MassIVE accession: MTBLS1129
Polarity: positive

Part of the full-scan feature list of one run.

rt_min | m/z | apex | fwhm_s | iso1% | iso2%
3.75 | 567.365 | 1.4e4 | 2 | - | -
3.75 | 568.682 | 1.3e4 | 2 | 78 | -
3.76 | 326.086 | 1.0e4 | 2 | - | -
3.76 | 841.523 | 6.4e3 | 2 | - | -
3.76 | 199.188 | 5.4e3 | 23 | - | -
3.77 | 581.705 | 1.8e4 | 2 | 81 | -
3.77 | 583.355 | 1.2e4 | 2 | 81 | -
3.77 | 863.532 | 6.8e3 | 2 | 75 | -
3.77 | 761.749 | 2.7e4 | 2 | 126 | -
3.77 | 913.896 | 2.4e4 | 2 | 27 | -
3.77 | 761.581 | 1.8e4 | 4 | 209 | -
3.77 | 158.961 | 8.0e3 | 128 | - | -
3.77 | 921.682 | 6.1e3 | 2 | - | -
3.77 | 921.881 | 6.0e3 | 2 | - | -
3.77 | 921.480 | 5.6e3 | 3 | - | -
3.77 | 768.572 | 5.3e3 | 2 | - | -
3.78 | 914.093 | 3.1e4 | 2 | 9 | -
3.78 | 914.293 | 2.7e4 | 2 | - | -
3.78 | 342.264 | 2.0e4 | 2 | 20 | -
3.78 | 914.499 | 1.9e4 | 2 | - | -
3.78 | 914.699 | 1.2e4 | 2 | - | -
3.78 | 913.692 | 9.3e3 | 3 | - | -
3.78 | 762.585 | 8.9e3 | 3 | - | -
3.78 | 768.235 | 8.7e3 | 2 | - | -
3.78 | 768.077 | 6.9e3 | 2 | 118 | -
3.78 | 596.377 | 1.7e4 | 2 | 81 | -
3.78 | 598.030 | 1.1e4 | 2 | 84 | -
3.78 | 885.547 | 6.3e3 | 2 | 81 | -
3.79 | 239.966 | 8.8e3 | 47 | - | -
3.79 | 385.146 | 1.8e4 | 2 | 19 | -
3.80 | 611.053 | 1.6e4 | 2 | 92 | -
3.80 | 612.702 | 1.0e4 | 3 | - | -
3.80 | 61.008 | 5.7e3 | 67 | - | -
3.81 | 81.520 | 1.5e4 | 93 | - | -
3.81 | 761.592 | 7.9e3 | 3 | - | -
3.82 | 720.449 | 2.5e4 | 2 | 36 | -
3.82 | 625.726 | 1.4e4 | 2 | 96 | -
3.82 | 255.945 | 1.3e4 | 3 | - | -
3.82 | 627.379 | 8.9e3 | 2 | 111 | -
3.82 | 742.433 | 2.1e4 | 2 | 35 | -
3.82 | 844.253 | 7.3e3 | 2 | - | -
3.82 | 844.461 | 6.0e3 | 2 | - | -
3.83 | 640.405 | 1.2e4 | 2 | 99 | -
3.83 | 642.054 | 8.2e3 | 2 | 90 | -
3.83 | 844.056 | 5.3e3 | 2 | - | -
3.83 | 124.086 | 7.8e3 | 33 | - | -
3.83 | 486.050 | 6.0e3 | 2 | - | -
3.83 | 676.796 | 5.5e3 | 2 | 72 | -
3.84 | 130.966 | 2.4e4 | 130 | - | -
3.84 | 497.053 | 5.5e3 | 2 | - | -
3.84 | 655.081 | 1.3e4 | 2 | 91 | -
3.84 | 748.440 | 1.1e4 | 2 | - | -
3.84 | 656.734 | 7.3e3 | 2 | 99 | -
3.84 | 497.307 | 5.9e3 | 2 | - | -
3.84 | 495.820 | 5.5e3 | 2 | - | -
3.85 | 669.752 | 1.0e4 | 3 | 97 | -
3.85 | 671.406 | 8.0e3 | 2 | 95 | -
3.85 | 506.826 | 6.2e3 | 2 | - | -
3.85 | 507.075 | 5.6e3 | 2 | - | -
3.86 | 508.313 | 8.0e3 | 2 | - | -
3.86 | 734.744 | 6.5e4 | 2 | 13 | -
3.86 | 716.456 | 5.6e4 | 3 | 33 | 9
3.86 | 558.364 | 5.2e4 | 3 | 26 | 6
3.86 | 522.342 | 2.4e4 | 2 | 25 | -
3.86 | 734.960 | 1.6e4 | 2 | - | -
3.86 | 540.351 | 1.5e4 | 3 | - | -
3.86 | 772.423 | 1.3e4 | 3 | 38 | -
3.86 | 255.942 | 1.2e4 | 2 | - | -
3.86 | 698.449 | 1.1e4 | 2 | - | -
3.86 | 576.620 | 1.0e4 | 2 | - | -
3.86 | 756.726 | 6.7e3 | 2 | - | -
3.86 | 866.659 | 5.5e3 | 2 | - | -
3.86 | 735.096 | 5.3e3 | 1 | - | -
3.87 | 517.834 | 9.7e3 | 2 | - | -
3.87 | 519.324 | 9.5e3 | 2 | - | -
3.87 | 518.084 | 9.2e3 | 2 | - | -
3.87 | 519.072 | 8.8e3 | 2 | - | -
3.87 | 686.083 | 6.7e3 | 1 | 102 | -
3.87 | 559.362 | 1.3e4 | 3 | 23 | -
3.87 | 684.431 | 8.5e3 | 2 | 120 | -
3.87 | 165.047 | 6.4e3 | 12 | - | -
3.88 | 748.446 | 1.2e4 | 3 | 47 | -
3.88 | 528.841 | 1.1e4 | 2 | 47 | -
3.88 | 529.087 | 9.4e3 | 2 | - | -
3.88 | 700.759 | 6.1e3 | 1 | 105 | -
3.88 | 699.773 | 5.6e3 | 2 | - | -
3.88 | 524.832 | 5.6e3 | 2 | - | -
3.88 | 530.076 | 1.1e4 | 3 | 53 | -
3.88 | 530.330 | 9.9e3 | 2 | - | -
3.88 | 699.106 | 8.8e3 | 2 | - | -
3.88 | 758.566 | 8.1e3 | 17 | - | -
3.89 | 541.083 | 1.1e4 | 2 | 65 | -
3.89 | 713.776 | 7.9e3 | 3 | 119 | -
3.89 | 715.773 | 6.6e3 | 2 | - | -
3.89 | 541.338 | 1.2e4 | 2 | - | -
3.89 | 540.100 | 1.1e4 | 2 | - | -
3.89 | 539.847 | 9.7e3 | 2 | - | -
3.89 | 542.325 | 5.6e3 | 2 | - | -
3.89 | 542.578 | 5.6e3 | 2 | - | -
3.90 | 728.787 | 9.3e3 | 1 | - | -
3.90 | 399.770 | 7.7e3 | 21 | 43 | -
3.90 | 552.089 | 1.3e4 | 2 | - | -
3.90 | 552.339 | 1.3e4 | 2 | - | -
3.90 | 551.104 | 1.2e4 | 2 | - | -
3.90 | 255.945 | 1.2e4 | 7 | - | -
3.90 | 550.851 | 1.1e4 | 2 | 72 | -
3.90 | 553.579 | 6.7e3 | 1 | - | -
3.90 | 208.943 | 6.0e3 | 75 | - | -
3.90 | 729.124 | 5.6e3 | 2 | - | -
3.91 | 401.152 | 2.3e4 | 2 | 26 | -
3.91 | 730.106 | 5.7e3 | 2 | 106 | -
3.91 | 563.348 | 1.6e4 | 2 | - | -
3.91 | 563.096 | 1.4e4 | 2 | 63 | -
3.91 | 562.111 | 1.4e4 | 2 | - | -
3.91 | 561.860 | 1.2e4 | 2 | 85 | -
3.91 | 564.591 | 8.1e3 | 2 | - | -
3.91 | 743.131 | 8.0e3 | 2 | 100 | -
3.92 | 573.113 | 1.7e4 | 2 | - | -
3.92 | 757.811 | 7.5e3 | 3 | 103 | -
3.93 | 574.104 | 1.6e4 | 2 | 65 | -
3.93 | 572.866 | 1.5e4 | 2 | 76 | -
3.93 | 782.564 | 8.9e3 | 18 | - | -
3.93 | 575.602 | 7.6e3 | 2 | - | -
3.93 | 165.044 | 6.6e3 | 3 | - | -
3.93 | 573.618 | 5.6e3 | 2 | - | -
3.93 | 574.857 | 5.3e3 | 2 | - | -
3.93 | 574.356 | 1.6e4 | 2 | - | -
3.93 | 759.793 | 6.3e3 | 1 | - | -
3.93 | 575.850 | 6.1e3 | 2 | - | -
3.94 | 584.122 | 1.9e4 | 2 | - | -
3.94 | 585.364 | 1.9e4 | 2 | - | -
3.94 | 583.872 | 1.6e4 | 2 | 81 | -
3.94 | 586.350 | 7.9e3 | 2 | 61 | -
3.94 | 774.475 | 7.3e3 | 2 | - | -
3.94 | 585.109 | 1.6e4 | 2 | 73 | -
3.94 | 772.821 | 9.5e3 | 2 | 70 | -
3.94 | 586.604 | 8.4e3 | 2 | - | -
3.95 | 595.130 | 2.4e4 | 2 | - | -
3.95 | 596.366 | 1.9e4 | 2 | - | -
3.95 | 594.879 | 1.8e4 | 2 | 75 | -
3.95 | 596.117 | 1.7e4 | 2 | 81 | -
3.95 | 597.609 | 8.6e3 | 2 | - | -
3.95 | 787.162 | 7.8e3 | 2 | 120 | -
3.95 | 597.358 | 7.6e3 | 2 | - | -
3.95 | 596.869 | 6.2e3 | 2 | - | -
3.95 | 590.871 | 6.2e3 | 2 | - | -
3.95 | 788.807 | 5.5e3 | 3 | 113 | -
3.95 | 758.577 | 6.1e3 | 4 | - | -
3.95 | 595.629 | 6.0e3 | 2 | - | -
3.96 | 606.136 | 2.5e4 | 2 | - | -
3.96 | 607.376 | 2.2e4 | 2 | - | -
3.96 | 760.584 | 2.1e4 | 20 | - | -
3.96 | 607.124 | 2.0e4 | 2 | 83 | -
3.96 | 605.884 | 2.0e4 | 2 | 85 | -
3.96 | 606.638 | 8.1e3 | 2 | - | -
3.96 | 607.873 | 7.1e3 | 2 | - | -
3.96 | 608.617 | 1.2e4 | 3 | - | -
3.96 | 608.365 | 9.0e3 | 2 | - | -
3.96 | 818.153 | 6.2e3 | 2 | 140 | -
3.96 | 803.491 | 6.1e3 | 2 | - | -
3.97 | 617.145 | 2.7e4 | 2 | - | -
3.97 | 616.893 | 2.3e4 | 2 | 82 | -
3.97 | 618.135 | 2.2e4 | 1 | 79 | -
3.97 | 619.374 | 1.0e4 | 2 | 76 | -
3.97 | 617.645 | 8.4e3 | 2 | - | -
3.97 | 618.886 | 8.1e3 | 2 | - | -
3.97 | 612.885 | 7.9e3 | 2 | - | -
3.97 | 612.631 | 5.8e3 | 2 | - | -
3.97 | 498.309 | 5.7e3 | 2 | - | -
3.97 | 498.110 | 5.4e3 | 2 | - | -
3.97 | 618.379 | 2.4e4 | 3 | - | -
3.97 | 816.506 | 6.7e3 | 3 | 172 | -
3.97 | 503.712 | 5.4e3 | 2 | - | -
3.97 | 508.310 | 5.4e3 | 2 | - | -
3.98 | 628.154 | 3.5e4 | 3 | - | -
3.98 | 629.387 | 2.9e4 | 2 | - | -
3.98 | 629.140 | 2.5e4 | 2 | 73 | -
3.98 | 627.899 | 2.3e4 | 2 | 91 | -
3.98 | 630.631 | 1.4e4 | 2 | - | -
3.98 | 757.306 | 1.4e4 | 2 | - | -
3.98 | 628.650 | 1.2e4 | 2 | - | -
3.98 | 831.185 | 1.1e4 | 2 | 127 | -
3.98 | 507.116 | 1.1e4 | 2 | - | -
3.98 | 831.849 | 9.8e3 | 3 | - | -
3.98 | 629.889 | 8.8e3 | 2 | - | -
3.98 | 630.879 | 8.5e3 | 2 | - | -
3.98 | 832.839 | 7.1e3 | 2 | 123 | -
3.98 | 623.640 | 6.1e3 | 2 | - | -
3.98 | 506.126 | 5.6e3 | 2 | - | -
3.98 | 640.894 | 1.1e4 | 2 | - | -
3.98 | 847.511 | 9.2e3 | 2 | 123 | -
3.98 | 634.895 | 9.1e3 | 2 | 46 | -
3.98 | 634.647 | 7.4e3 | 2 | 83 | -
3.99 | 639.156 | 4.2e4 | 2 | - | -
3.99 | 640.394 | 3.4e4 | 2 | - | -
3.99 | 638.907 | 2.8e4 | 2 | 99 | -
3.99 | 640.143 | 2.7e4 | 2 | 96 | -
3.99 | 515.923 | 1.7e4 | 2 | - | -
3.99 | 515.720 | 1.4e4 | 2 | - | -
3.99 | 639.656 | 1.4e4 | 2 | - | -
3.99 | 641.388 | 1.4e4 | 2 | - | -
3.99 | 845.861 | 1.2e4 | 2 | 132 | -
3.99 | 514.931 | 1.2e4 | 2 | - | -
3.99 | 516.123 | 1.1e4 | 2 | - | -
3.99 | 516.716 | 1.0e4 | 2 | - | -
3.99 | 515.134 | 8.1e3 | 1 | - | -
3.99 | 512.519 | 7.5e3 | 2 | - | -
3.99 | 650.166 | 4.6e4 | 2 | - | -
3.99 | 651.399 | 3.9e4 | 2 | 37 | -
3.99 | 524.729 | 3.0e4 | 2 | - | -
3.99 | 523.736 | 1.9e4 | 2 | - | -
3.99 | 524.925 | 1.7e4 | 2 | - | -
3.99 | 650.665 | 1.6e4 | 2 | - | -
3.99 | 651.900 | 1.4e4 | 2 | 101 | -
3.99 | 525.920 | 1.2e4 | 2 | - | -
3.99 | 521.322 | 1.1e4 | 2 | - | -
3.99 | 862.188 | 1.1e4 | 2 | 114 | -
3.99 | 520.330 | 1.1e4 | 2 | - | -
3.99 | 645.904 | 1.1e4 | 2 | - | -
3.99 | 786.598 | 9.5e3 | 10 | 48 | -
3.99 | 645.655 | 8.7e3 | 2 | 71 | -
3.99 | 525.132 | 7.5e3 | 2 | - | -
3.99 | 526.509 | 6.7e3 | 2 | - | -
3.99 | 646.884 | 6.3e3 | 2 | - | -
3.99 | 525.304 | 5.7e3 | 1 | - | -
4.00 | 662.157 | 4.3e4 | 3 | 89 | -
4.00 | 649.914 | 3.1e4 | 2 | 111 | -
4.00 | 651.150 | 3.0e4 | 3 | 100 | -
4.00 | 534.524 | 2.2e4 | 2 | - | -
4.00 | 652.644 | 2.0e4 | 2 | - | -
4.00 | 525.722 | 1.8e4 | 2 | - | -
4.00 | 523.538 | 1.5e4 | 2 | - | -
4.00 | 860.529 | 1.4e4 | 2 | 135 | -
4.00 | 521.520 | 8.1e3 | 2 | - | -
4.00 | 861.537 | 7.8e3 | 2 | - | -
4.00 | 532.945 | 7.7e3 | 1 | - | -
4.00 | 526.906 | 5.8e3 | 2 | - | -
4.00 | 759.571 | 5.3e3 | 3 | - | -
4.00 | 661.169 | 5.5e4 | 2 | - | -
4.00 | 533.536 | 4.0e4 | 2 | - | -
4.00 | 660.917 | 4.0e4 | 2 | 102 | -
4.00 | 533.332 | 3.0e4 | 2 | - | -
4.00 | 532.545 | 2.7e4 | 2 | - | -
4.00 | 533.738 | 2.7e4 | 3 | - | -
4.00 | 663.654 | 2.6e4 | 3 | - | -
4.00 | 534.326 | 2.1e4 | 2 | - | -
4.00 | 532.746 | 2.1e4 | 2 | - | -
4.00 | 661.670 | 2.0e4 | 2 | - | -
4.00 | 532.340 | 1.8e4 | 2 | - | -
4.00 | 875.206 | 1.7e4 | 2 | 130 | -
4.00 | 663.904 | 1.6e4 | 2 | - | -
4.00 | 662.908 | 1.5e4 | 2 | - | -
4.00 | 656.913 | 1.3e4 | 3 | - | -
4.00 | 724.424 | 1.3e4 | 2 | - | -
4.00 | 529.134 | 1.3e4 | 2 | - | -
4.00 | 876.867 | 1.2e4 | 2 | 136 | -
4.00 | 528.935 | 1.1e4 | 2 | - | -
4.00 | 535.309 | 1.0e4 | 2 | - | -
4.00 | 664.637 | 6.9e3 | 2 | - | -
4.00 | 664.888 | 6.4e3 | 2 | - | -
4.00 | 530.910 | 6.2e3 | 2 | - | -
4.01 | 672.179 | 6.4e4 | 2 | - | -
4.01 | 542.338 | 6.0e4 | 2 | - | -
4.01 | 673.411 | 5.5e4 | 2 | 37 | -
4.01 | 662.405 | 4.5e4 | 2 | - | -
4.01 | 671.924 | 4.4e4 | 2 | 102 | -
4.01 | 673.165 | 3.9e4 | 2 | 99 | -
4.01 | 542.138 | 3.9e4 | 2 | - | -
4.01 | 541.347 | 3.5e4 | 2 | - | -
4.01 | 542.538 | 3.4e4 | 2 | - | -
4.01 | 543.331 | 3.2e4 | 2 | - | -
4.01 | 541.548 | 2.8e4 | 2 | - | -
4.01 | 541.148 | 2.6e4 | 2 | - | -
4.01 | 672.677 | 2.4e4 | 2 | - | -
4.01 | 889.890 | 1.9e4 | 2 | 133 | -
4.01 | 674.909 | 1.9e4 | 2 | - | -
4.01 | 542.738 | 1.5e4 | 2 | - | -
4.01 | 538.932 | 1.5e4 | 2 | - | -
4.01 | 891.530 | 1.5e4 | 2 | 140 | -
4.01 | 537.944 | 1.4e4 | 2 | - | -
4.01 | 538.731 | 1.4e4 | 2 | - | -
4.01 | 667.913 | 1.4e4 | 2 | 48 | -
4.01 | 541.749 | 1.3e4 | 2 | - | -
4.01 | 538.144 | 9.9e3 | 2 | - | -
4.01 | 892.542 | 7.4e3 | 2 | - | -
4.01 | 668.894 | 7.3e3 | 2 | - | -
4.01 | 547.315 | 7.1e3 | 2 | - | -
4.01 | 538.514 | 5.5e3 | 2 | - | -
4.01 | 666.392 | 5.5e3 | 2 | - | -
4.01 | 533.132 | 5.5e3 | 2 | - | -
4.01 | 279.093 | 6.0e4 | 1 | - | -
4.01 | 298.042 | 4.9e4 | 2 | - | -
4.02 | 550.942 | 5.6e4 | 2 | - | -
4.02 | 550.353 | 4.2e4 | 2 | - | -
4.02 | 549.952 | 3.9e4 | 2 | - | -
4.02 | 547.735 | 2.4e4 | 2 | - | -
4.02 | 684.921 | 2.3e4 | 2 | - | -
4.02 | 546.749 | 2.2e4 | 2 | - | -
4.02 | 551.544 | 2.0e4 | 2 | - | -
4.02 | 678.922 | 1.8e4 | 2 | - | -
4.02 | 550.552 | 1.5e4 | 3 | - | -
4.02 | 546.546 | 1.3e4 | 2 | - | -
4.02 | 563.332 | 1.1e4 | 2 | - | -
4.02 | 675.897 | 9.8e3 | 2 | - | -
4.02 | 675.646 | 7.5e3 | 2 | - | -
4.02 | 893.530 | 7.0e3 | 2 | - | -
4.03 | 550.152 | 5.6e4 | 2 | - | -
4.03 | 695.178 | 5.5e4 | 2 | 99 | -
4.03 | 682.932 | 5.2e4 | 2 | 113 | -
4.03 | 684.170 | 4.8e4 | 2 | 102 | -
4.03 | 551.343 | 4.4e4 | 2 | - | -
4.03 | 552.137 | 4.4e4 | 2 | - | -
4.03 | 551.936 | 4.0e4 | 2 | - | -
4.03 | 560.350 | 3.5e4 | 2 | - | -
4.03 | 904.559 | 3.0e4 | 2 | 132 | -
4.03 | 906.547 | 3.0e4 | 2 | - | -
4.03 | 552.339 | 2.9e4 | 2 | - | -
4.03 | 695.930 | 2.7e4 | 2 | - | -
4.03 | 556.342 | 2.4e4 | 1 | - | -
4.03 | 685.413 | 2.3e4 | 2 | 95 | -
4.03 | 906.880 | 2.1e4 | 2 | - | -
4.03 | 555.753 | 1.8e4 | 2 | - | -
4.03 | 553.133 | 1.8e4 | 1 | - | -
4.03 | 552.921 | 1.7e4 | 2 | - | -
4.03 | 547.534 | 1.6e4 | 2 | - | -
4.03 | 553.321 | 1.5e4 | 2 | - | -
4.03 | 547.938 | 1.4e4 | 2 | - | -
4.03 | 679.178 | 1.1e4 | 2 | - | -
4.03 | 688.652 | 1.0e4 | 3 | - | -
4.03 | 686.901 | 1.0e4 | 2 | - | -
4.03 | 907.863 | 9.6e3 | 2 | 105 | -
4.03 | 670.409 | 8.7e3 | 4 | - | -
4.03 | 680.151 | 8.2e3 | 2 | - | -
4.03 | 556.120 | 8.1e3 | 2 | - | -
4.03 | 677.149 | 7.4e3 | 2 | - | -
4.03 | 688.154 | 7.3e3 | 2 | - | -
4.03 | 560.941 | 6.1e4 | 2 | - | -
4.03 | 693.937 | 6.1e4 | 2 | 94 | -
4.03 | 559.160 | 5.3e4 | 3 | - | -
4.03 | 560.744 | 4.6e4 | 2 | - | -
4.03 | 558.755 | 4.5e4 | 2 | - | -
4.03 | 569.153 | 4.4e4 | 2 | - | -
4.03 | 696.669 | 3.9e4 | 3 | - | -
4.03 | 919.235 | 3.2e4 | 2 | 140 | -
4.03 | 556.540 | 3.0e4 | 2 | - | -
4.03 | 561.930 | 2.6e4 | 2 | - | -
4.03 | 920.893 | 2.6e4 | 2 | 140 | -
4.03 | 555.554 | 2.5e4 | 2 | - | -
4.03 | 561.727 | 2.1e4 | 2 | - | -
4.03 | 689.926 | 2.0e4 | 2 | - | -
4.03 | 562.127 | 1.8e4 | 2 | - | -
4.03 | 556.744 | 1.7e4 | 2 | - | -
4.03 | 690.182 | 1.5e4 | 1 | - | -
4.03 | 691.160 | 1.3e4 | 1 | - | -
4.03 | 560.526 | 1.3e4 | 1 | - | -
4.03 | 564.929 | 1.2e4 | 2 | - | -
4.03 | 922.540 | 1.2e4 | 2 | 114 | -
4.03 | 562.328 | 1.1e4 | 1 | - | -
4.03 | 572.537 | 1.1e4 | 2 | - | -
4.03 | 690.906 | 1.1e4 | 1 | - | -
4.03 | 563.929 | 1.1e4 | 2 | - | -
4.03 | 697.659 | 1.1e4 | 2 | 63 | -
4.03 | 697.909 | 1.1e4 | 2 | - | -
4.03 | 561.524 | 9.5e3 | 1 | - | -
4.04 | 706.183 | 6.4e4 | 2 | 108 | -
4.04 | 565.350 | 4.1e4 | 2 | - | -
4.04 | 705.696 | 4.1e4 | 2 | - | -
4.04 | 933.915 | 3.7e4 | 2 | 146 | -
4.04 | 568.166 | 3.6e4 | 2 | - | -
4.04 | 564.358 | 3.5e4 | 2 | - | -
4.04 | 706.936 | 3.4e4 | 2 | - | -
4.04 | 707.426 | 3.4e4 | 1 | 102 | -
4.04 | 935.567 | 3.1e4 | 2 | 130 | -
4.04 | 564.562 | 2.6e4 | 2 | - | -
4.04 | 700.941 | 2.2e4 | 3 | - | -
4.04 | 701.189 | 1.8e4 | 2 | - | -
4.04 | 582.339 | 1.8e4 | 2 | - | -
4.04 | 571.135 | 1.6e4 | 2 | - | -
4.04 | 708.169 | 1.5e4 | 2 | 88 | -
4.04 | 937.219 | 1.5e4 | 2 | 119 | -
4.04 | 573.733 | 1.4e4 | 2 | - | -
4.04 | 702.166 | 1.2e4 | 2 | - | -
4.04 | 255.942 | 1.1e4 | 5 | - | -
4.04 | 702.417 | 1.0e4 | 2 | - | -
4.04 | 566.733 | 9.9e3 | 1 | - | -
4.04 | 699.415 | 9.0e3 | 3 | - | -
4.04 | 571.330 | 8.3e3 | 2 | - | -
4.04 | 699.663 | 8.1e3 | 2 | - | -
4.04 | 948.582 | 5.2e4 | 2 | 132 | -
4.04 | 707.676 | 4.4e4 | 3 | - | -
4.04 | 570.734 | 4.2e4 | 2 | - | -
4.04 | 576.969 | 4.2e4 | 2 | - | -
4.04 | 570.534 | 3.0e4 | 2 | - | -
4.04 | 574.357 | 2.9e4 | 2 | - | -
4.04 | 711.938 | 2.7e4 | 2 | - | -
4.04 | 570.932 | 2.5e4 | 2 | - | -
4.04 | 569.332 | 1.9e4 | 2 | - | -
4.04 | 712.193 | 1.9e4 | 2 | - | -
4.04 | 590.143 | 1.7e4 | 2 | - | -
4.04 | 566.129 | 1.6e4 | 2 | - | -
